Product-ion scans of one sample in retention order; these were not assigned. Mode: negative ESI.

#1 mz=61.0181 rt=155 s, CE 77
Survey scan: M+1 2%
strong (>30%): 61.018

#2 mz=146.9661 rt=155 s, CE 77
strong (>30%): 61.988
weak (<5%): 45.994

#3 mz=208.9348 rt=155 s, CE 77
strong (>30%): 47.535 49.148 62.372 75.339 100.323 118.008 139.540 150.160

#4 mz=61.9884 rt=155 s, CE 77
strong (>30%): 61.988
medium (5-30%): 45.994

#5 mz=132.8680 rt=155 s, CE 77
strong (>30%): 132.868
weak (<5%): 63.039 65.964 118.887

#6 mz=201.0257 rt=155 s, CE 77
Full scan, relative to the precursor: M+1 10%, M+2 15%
strong (>30%): 59.014
medium (5-30%): 76.007 201.027

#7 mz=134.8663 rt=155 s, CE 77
strong (>30%): 134.866
weak (<5%): 58.988 99.926 119.113

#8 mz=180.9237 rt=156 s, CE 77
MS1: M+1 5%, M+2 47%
strong (>30%): 83.025
medium (5-30%): 45.023 80.074 83.914

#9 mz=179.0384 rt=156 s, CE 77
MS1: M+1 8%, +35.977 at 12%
strong (>30%): 44.935 50.880 88.834 116.290

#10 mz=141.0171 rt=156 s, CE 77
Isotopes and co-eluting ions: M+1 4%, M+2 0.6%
strong (>30%): 59.014

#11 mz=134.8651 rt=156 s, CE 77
strong (>30%): 134.866
weak (<5%): 54.983 99.926

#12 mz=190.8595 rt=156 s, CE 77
strong (>30%): 144.867
medium (5-30%): 43.910 44.442 52.428 56.570 60.716 126.289 131.505

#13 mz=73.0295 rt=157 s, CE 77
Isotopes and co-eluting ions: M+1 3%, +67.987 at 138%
strong (>30%): 73.030

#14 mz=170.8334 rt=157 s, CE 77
strong (>30%): 46.914 152.092 170.833

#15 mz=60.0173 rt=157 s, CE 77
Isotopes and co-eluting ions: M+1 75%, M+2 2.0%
strong (>30%): 60.017

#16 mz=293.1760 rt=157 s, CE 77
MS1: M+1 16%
strong (>30%): 220.147 221.155 236.105
medium (5-30%): 71.014 192.116 193.161 274.882
weak (<5%): 56.965 189.946

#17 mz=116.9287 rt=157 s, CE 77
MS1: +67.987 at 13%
strong (>30%): 116.929
medium (5-30%): 54.002 61.087 99.926 105.093
weak (<5%): 65.966 98.123

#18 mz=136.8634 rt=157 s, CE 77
strong (>30%): 136.863
medium (5-30%): 80.898

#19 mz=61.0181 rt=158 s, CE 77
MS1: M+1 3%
strong (>30%): 61.018

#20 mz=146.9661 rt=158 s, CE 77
strong (>30%): 61.988
weak (<5%): 45.994

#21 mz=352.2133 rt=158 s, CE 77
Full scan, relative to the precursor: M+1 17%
strong (>30%): 72.886 106.063 207.118 221.155 250.300

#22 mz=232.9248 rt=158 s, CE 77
strong (>30%): 214.915 232.926
medium (5-30%): 154.948

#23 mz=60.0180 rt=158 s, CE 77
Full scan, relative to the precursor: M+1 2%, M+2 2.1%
strong (>30%): 60.017

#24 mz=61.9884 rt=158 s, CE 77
strong (>30%): 61.988
medium (5-30%): 45.994

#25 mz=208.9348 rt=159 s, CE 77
strong (>30%): 49.696 53.222 58.331 131.689 163.433

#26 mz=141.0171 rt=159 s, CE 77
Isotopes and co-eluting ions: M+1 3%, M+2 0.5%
strong (>30%): 59.014

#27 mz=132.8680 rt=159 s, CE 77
strong (>30%): 132.868
weak (<5%): 45.703 48.283 61.187 70.122 92.495

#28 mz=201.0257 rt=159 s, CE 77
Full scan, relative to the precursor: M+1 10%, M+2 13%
strong (>30%): 59.014
medium (5-30%): 63.725 77.497 157.036

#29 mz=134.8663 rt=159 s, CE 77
strong (>30%): 134.866
weak (<5%): 81.018 99.926

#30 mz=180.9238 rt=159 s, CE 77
strong (>30%): 74.440 83.025 180.924
medium (5-30%): 60.942 68.541 71.195 83.659

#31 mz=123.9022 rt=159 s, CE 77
strong (>30%): 123.902
medium (5-30%): 46.983 50.071 68.166 85.609

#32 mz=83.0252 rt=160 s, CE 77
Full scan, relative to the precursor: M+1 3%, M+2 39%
strong (>30%): 41.015 83.025

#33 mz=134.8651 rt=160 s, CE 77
strong (>30%): 134.866
weak (<5%): 42.022 55.981 85.006 99.925

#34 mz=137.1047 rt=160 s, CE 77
strong (>30%): 137.104
medium (5-30%): 104.106

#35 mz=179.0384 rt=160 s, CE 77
strong (>30%): 41.376 50.373 60.088 67.128 67.699 79.316 118.484

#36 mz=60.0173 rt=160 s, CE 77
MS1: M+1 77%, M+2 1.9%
strong (>30%): 60.017

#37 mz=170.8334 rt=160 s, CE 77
strong (>30%): 48.317 89.763 112.049 170.833

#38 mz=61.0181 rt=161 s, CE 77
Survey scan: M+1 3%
strong (>30%): 61.018

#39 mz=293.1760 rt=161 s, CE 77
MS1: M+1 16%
strong (>30%): 220.147 221.155 236.105
medium (5-30%): 71.014 192.116 274.881
weak (<5%): 193.161 220.038 282.176 293.177

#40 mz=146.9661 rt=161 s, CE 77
strong (>30%): 61.988
weak (<5%): 45.994

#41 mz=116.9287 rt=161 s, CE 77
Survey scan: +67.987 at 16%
strong (>30%): 99.926 116.929
medium (5-30%): 84.923 110.878

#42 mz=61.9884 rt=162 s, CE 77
strong (>30%): 61.988
medium (5-30%): 45.994

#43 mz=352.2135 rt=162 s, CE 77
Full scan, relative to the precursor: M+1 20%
strong (>30%): 66.810 107.731 218.717 220.799 302.361

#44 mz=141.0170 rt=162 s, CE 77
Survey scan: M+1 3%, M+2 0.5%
strong (>30%): 59.014

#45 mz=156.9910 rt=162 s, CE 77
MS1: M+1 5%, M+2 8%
strong (>30%): 59.014
medium (5-30%): 51.156 54.144 57.273 68.678 116.486 118.153

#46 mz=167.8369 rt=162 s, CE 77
strong (>30%): 132.868
medium (5-30%): 95.324 152.614 167.837

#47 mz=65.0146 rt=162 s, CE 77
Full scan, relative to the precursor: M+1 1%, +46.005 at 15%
strong (>30%): 65.015
weak (<5%): 64.007

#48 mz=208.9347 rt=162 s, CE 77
strong (>30%): 79.838 80.054 81.866 83.441 148.246 196.391

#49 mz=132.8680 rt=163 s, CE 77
strong (>30%): 132.868
weak (<5%): 73.955 95.346 95.521 105.439

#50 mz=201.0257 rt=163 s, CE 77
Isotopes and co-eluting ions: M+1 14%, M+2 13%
strong (>30%): 59.014
medium (5-30%): 52.068 157.037 201.026

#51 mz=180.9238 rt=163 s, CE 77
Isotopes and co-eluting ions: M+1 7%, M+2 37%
strong (>30%): 83.026
medium (5-30%): 41.477 49.466 51.607 51.630 52.086 67.482 78.617 92.166 108.002 159.855

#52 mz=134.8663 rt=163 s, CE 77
strong (>30%): 134.866
weak (<5%): 95.032

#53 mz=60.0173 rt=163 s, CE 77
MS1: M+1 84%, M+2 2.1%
strong (>30%): 60.017

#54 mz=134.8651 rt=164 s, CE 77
strong (>30%): 134.866
weak (<5%): 41.657 50.764 75.115 92.085

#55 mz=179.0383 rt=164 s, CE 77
strong (>30%): 46.632 51.092 67.652 88.705 103.971 114.627 163.118 168.996 171.251

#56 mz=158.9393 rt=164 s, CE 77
strong (>30%): 45.817 58.414 99.926 107.902 116.929

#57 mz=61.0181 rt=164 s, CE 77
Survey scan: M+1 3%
strong (>30%): 61.018

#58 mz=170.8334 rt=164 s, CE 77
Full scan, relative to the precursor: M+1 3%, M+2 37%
strong (>30%): 48.355 49.619 70.231 76.738 77.294 92.383 116.297 131.830 170.834

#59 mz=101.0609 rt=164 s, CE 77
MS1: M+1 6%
strong (>30%): 101.061
medium (5-30%): 79.399

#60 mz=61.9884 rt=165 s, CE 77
strong (>30%): 61.988
medium (5-30%): 45.994

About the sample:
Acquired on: Thermo Orbitrap Exploris 240
Sample: run type: blank; material: Bacterial cells
Title: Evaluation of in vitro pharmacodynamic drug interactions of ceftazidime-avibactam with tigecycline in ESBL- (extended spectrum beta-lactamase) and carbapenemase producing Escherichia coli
